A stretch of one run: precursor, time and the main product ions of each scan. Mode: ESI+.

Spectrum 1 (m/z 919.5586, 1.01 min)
peak 448.227 7
peak 477.265 8
peak 491.243 9
peak 503.245 7
peak 506.268 11
peak 507.273 10
peak 518.231 20
peak 519.232 8
peak 519.264 7
peak 535.236 13
peak 536.244 9
peak 537.247 11
peak 563.266 16
peak 564.265 7
peak 565.254 9
peak 578.289 13
peak 579.264 9
peak 607.255 7
peak 622.279 9
peak 623.278 7
peak 917.579 17
peak 919.560 100

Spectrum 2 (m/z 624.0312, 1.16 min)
peak 125.993 4
peak 269.937 6
peak 309.952 5
peak 331.952 4
peak 351.964 5
peak 393.969 9
peak 413.980 4
peak 414.984 7
peak 415.965 5
peak 455.989 10
peak 475.994 13
peak 477.989 8
peak 478.982 4
peak 540.010 11
peak 558.014 12
peak 622.026 100

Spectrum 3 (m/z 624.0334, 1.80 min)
peak 185.950 5
peak 329.965 4
peak 413.980 6
peak 475.994 10
peak 477.991 13
peak 540.007 9
peak 558.023 6
peak 622.027 100

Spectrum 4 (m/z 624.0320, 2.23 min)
peak 290.924 8
peak 311.955 4
peak 331.948 6
peak 351.955 4
peak 416.960 5
peak 455.981 4
peak 477.990 7
peak 540.000 12
peak 558.013 6
peak 622.030 100

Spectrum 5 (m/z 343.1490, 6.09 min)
peak 156.138 5
peak 163.076 3
peak 301.138 17
peak 302.144 6
peak 343.150 100

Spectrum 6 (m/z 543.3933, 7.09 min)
peak 173.071 7
peak 240.091 5
peak 445.277 6
peak 473.249 5
peak 543.394 100

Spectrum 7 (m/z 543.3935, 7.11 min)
peak 159.117 9
peak 439.316 5
peak 541.379 7
peak 543.394 100

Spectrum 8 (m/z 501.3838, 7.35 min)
peak 105.069 5
peak 148.109 5
peak 165.135 5
peak 268.113 9
peak 305.205 6
peak 348.323 9
peak 349.328 8
peak 499.429 8
peak 501.382 100

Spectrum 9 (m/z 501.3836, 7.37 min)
peak 105.069 15
peak 134.095 11
peak 148.111 6
peak 159.083 4
peak 348.327 12
peak 402.158 4
peak 499.432 8
peak 501.383 100

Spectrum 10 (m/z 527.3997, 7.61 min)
peak 148.113 7
peak 165.091 5
peak 229.156 6
peak 423.330 4
peak 447.326 4
peak 481.326 4
peak 493.321 4
peak 494.420 6
peak 527.400 100

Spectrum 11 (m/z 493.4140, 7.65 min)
peak 271.213 4
peak 360.328 6
peak 491.402 9
peak 493.415 100

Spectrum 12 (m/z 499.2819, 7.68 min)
peak 172.092 6
peak 281.182 7
peak 398.217 5
peak 401.204 5
peak 402.217 6
peak 423.224 6
peak 441.239 12
peak 442.240 6
peak 443.238 5
peak 452.228 6
peak 466.248 9
peak 467.254 90
peak 468.258 30
peak 469.263 8
peak 481.268 14
peak 482.277 8
peak 499.280 100

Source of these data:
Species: Cyanobacteria
Acquired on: maXis
Dataset: Cyanobacteria Plate 32 33 34
